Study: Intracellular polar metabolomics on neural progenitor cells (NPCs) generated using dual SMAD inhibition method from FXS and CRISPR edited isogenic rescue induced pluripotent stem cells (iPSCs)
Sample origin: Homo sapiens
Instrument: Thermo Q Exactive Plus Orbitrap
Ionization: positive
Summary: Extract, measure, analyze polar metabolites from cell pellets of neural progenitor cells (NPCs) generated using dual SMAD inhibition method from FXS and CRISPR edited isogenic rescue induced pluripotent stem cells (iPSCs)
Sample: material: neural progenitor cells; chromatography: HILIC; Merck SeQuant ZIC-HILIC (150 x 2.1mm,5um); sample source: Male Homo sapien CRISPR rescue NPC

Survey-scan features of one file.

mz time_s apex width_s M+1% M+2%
277.104 266 6.0e5 106 - -
126.066 266 5.4e5 20 - -
220.103 266 4.1e5 21 - -
461.211 266 3.8e5 16 21 -
220.148 266 3.0e5 7 - -
91.055 266 2.6e5 30 - -
96.045 266 2.5e5 155 - -
220.135 266 2.5e5 17 - -
190.107 266 2.5e5 91 - -
349.183 266 1.7e5 21 - -
247.057 266 1.4e5 77 - -
227.102 266 9.9e4 80 - -
136.067 266 9.8e4 11 - -
243.097 266 9.3e4 19 - -
217.118 266 8.4e4 60 - -
175.086 266 6.9e4 14 - -
326.181 266 6.9e4 11 - -
82.066 266 6.7e4 26 - -
270.154 266 6.7e4 11 - -
143.154 267 3.3e5 26 - -
461.196 267 3.3e5 16 - -
160.097 267 3.0e5 21 - -
134.118 267 2.7e5 17 - -
189.123 267 2.4e5 30 - -
126.074 267 1.8e5 133 - -
105.045 267 1.5e5 179 - -
164.092 267 1.5e5 77 - -
320.077 267 1.5e5 21 - -
477.175 267 1.1e5 14 - -
346.073 267 8.8e4 11 - -
197.128 267 8.5e4 10 - -
171.153 267 6.4e4 19 - -
213.094 267 6.3e4 17 - -
166.097 269 5.6e5 165 - -
305.157 269 3.2e5 82 - -
137.059 269 2.9e5 41 - -
111.056 269 2.7e5 110 - -
125.090 269 2.5e5 139 - -
335.110 269 2.4e5 96 - -
98.023 269 2.2e5 17 - -
211.108 269 1.9e5 83 - -
125.082 269 1.6e5 130 - -
322.134 269 1.5e5 30 - -
79.042 269 1.4e5 162 - -
72.045 269 1.3e5 34 - -
140.071 269 1.2e5 30 - -
87.100 269 1.2e5 113 - -
115.050 269 1.0e5 17 - -
148.087 269 9.9e4 74 - -
368.352 269 9.7e4 16 - -
430.264 269 9.1e4 14 - -
87.056 269 8.6e4 130 - -
178.097 269 8.6e4 13 - -
126.091 269 8.1e4 20 - -
332.320 269 7.5e4 17 - -
83.049 269 6.2e4 14 - -
221.115 270 5.6e5 21 - -
116.034 270 2.2e5 21 - -
483.193 270 1.4e5 16 - -
323.095 270 9.9e4 11 - -
151.061 270 9.4e4 115 - -
240.143 270 8.4e4 69 - -
231.084 270 7.5e4 39 - -
206.117 270 7.5e4 52 - -
289.125 270 6.9e4 40 - -
246.114 270 6.7e4 10 - -
174.112 271 2.5e5 20 - -
227.085 271 2.1e5 19 - -
267.077 271 1.9e5 17 - -
124.076 271 1.9e5 30 - -
229.118 271 1.8e5 143 - -
220.011 271 1.4e5 11 - -
220.145 271 1.3e5 20 - -
178.053 271 1.3e5 17 - -
462.200 271 1.0e5 14 - -
170.096 271 8.8e4 103 - -
213.160 271 8.1e4 56 - -
207.124 273 8.5e4 16 - -
483.178 273 7.5e4 7 - -
220.100 274 1.9e5 24 - -
220.138 274 1.9e5 6 - -
298.095 274 1.8e5 29 - -
220.092 274 1.7e5 16 - -
283.114 274 1.7e5 24 - -
122.071 274 1.6e5 120 - -
405.199 274 8.7e4 47 - -
150.103 274 8.3e4 66 - -
335.130 274 7.2e4 21 - -
264.081 276 2.1e5 27 - -
210.134 276 1.8e5 19 - -
127.058 276 1.2e5 87 - -
257.113 276 1.1e5 169 - -
158.040 276 9.3e4 67 - -
159.028 276 9.0e4 16 - -
175.097 276 8.5e4 113 - -
99.056 277 1.6e5 138 - -
220.152 277 1.4e5 23 - -
248.113 277 9.1e4 49 - -
119.118 277 7.1e4 10 - -
196.126 277 6.3e4 9 - -
291.049 279 2.2e5 21 - -
150.077 279 2.0e5 21 - -
136.087 279 1.5e5 125 - -
178.133 279 1.1e5 87 - -
275.089 279 7.4e4 7 - -
95.061 280 7.7e5 93 - -
275.075 280 5.8e5 21 - -
110.060 280 2.5e5 125 - -
214.064 280 2.3e5 20 - -
175.144 280 1.3e5 31 - -
108.045 280 1.2e5 61 - -
155.081 281 1.9e5 128 - -
326.145 281 1.1e5 16 - -
149.082 281 7.7e4 10 - -
276.126 281 5.7e4 19 - -
225.131 283 1.8e5 80 - -
258.169 283 1.4e5 11 - -
154.086 283 1.1e5 56 - -
355.368 283 7.5e4 42 - -
161.096 283 6.7e4 13 - -
311.170 283 6.1e4 23 - -
235.080 284 1.1e5 61 - -
171.076 284 8.6e4 84 - -
221.092 284 8.1e4 21 - -
190.050 284 7.1e4 16 - -
158.129 286 2.5e5 142 - -
166.072 286 2.1e5 23 - -
255.155 286 1.3e5 47 - -
298.114 286 1.0e5 16 - -
141.102 287 8.3e5 140 - -
86.060 287 8.1e5 26 - -
215.139 287 2.7e5 23 - -
208.144 287 2.2e5 63 - -
170.129 287 1.6e5 57 - -
141.121 287 1.2e5 54 - -
255.145 287 9.3e4 19 - -
121.065 287 7.4e4 17 - -
161.071 287 7.3e4 17 - -
169.133 287 6.6e4 13 - -
136.056 287 5.5e4 11 - -
144.081 289 3.5e5 14 - -
276.137 289 2.5e5 17 - -
107.049 289 1.9e5 17 - -
387.271 289 1.5e5 14 - -
137.082 289 1.3e5 103 - -
158.117 289 1.1e5 60 - -
112.040 289 1.1e5 57 - -
192.102 289 9.0e4 23 - -
116.144 289 7.7e4 14 - -
122.096 289 7.3e4 10 - -
118.065 290 6.9e5 16 - -
91.055 290 3.7e5 10 - -
149.060 290 3.6e5 13 - -
131.049 290 3.3e5 11 - -
156.065 290 2.3e5 21 - -
117.102 290 2.2e5 103 - -
232.040 290 2.2e5 87 - -
270.108 290 1.6e5 24 - -
133.097 290 1.5e5 148 - -
146.117 290 1.4e5 47 - -
156.113 290 1.3e5 71 - -
230.117 290 1.3e5 10 - -
207.113 290 1.0e5 21 - -
261.121 290 8.8e4 14 - -
333.168 290 8.8e4 13 - -
127.050 290 7.7e4 26 - -
244.097 290 6.7e4 9 - -
245.149 290 6.2e4 36 - -
164.082 290 5.4e4 32 - -
190.086 291 2.1e5 14 - -
105.070 291 1.5e5 11 - -
121.078 291 7.8e4 9 - -
180.138 293 5.3e5 47 11 -
210.050 293 2.6e5 16 - -
174.128 293 1.4e5 172 - -
179.118 293 1.3e5 53 - -
118.082 293 1.1e5 26 - -
175.108 293 1.1e5 30 - -
244.063 293 1.1e5 13 - -
174.076 293 7.1e4 29 - -
164.070 293 5.9e4 9 - -
191.186 293 4.5e4 11 - -
241.154 294 6.8e5 21 15 -
91.055 294 3.0e5 19 - -
70.066 294 2.8e5 59 - -
294.154 294 2.3e5 19 - -
82.066 294 9.2e4 24 - -
274.107 294 9.0e4 13 - -
316.189 294 8.4e4 19 - -
105.122 294 7.6e4 23 - -
400.244 294 7.4e4 30 - -
191.139 294 5.2e4 24 - -
137.071 296 2.0e5 57 - -
276.144 296 1.2e5 16 - -
106.053 296 7.4e4 34 - -
275.089 296 7.1e4 23 - -
229.154 297 3.3e5 19 - -
132.065 297 1.9e5 50 - -
101.071 297 1.5e5 113 - -
179.064 297 1.5e5 175 - -
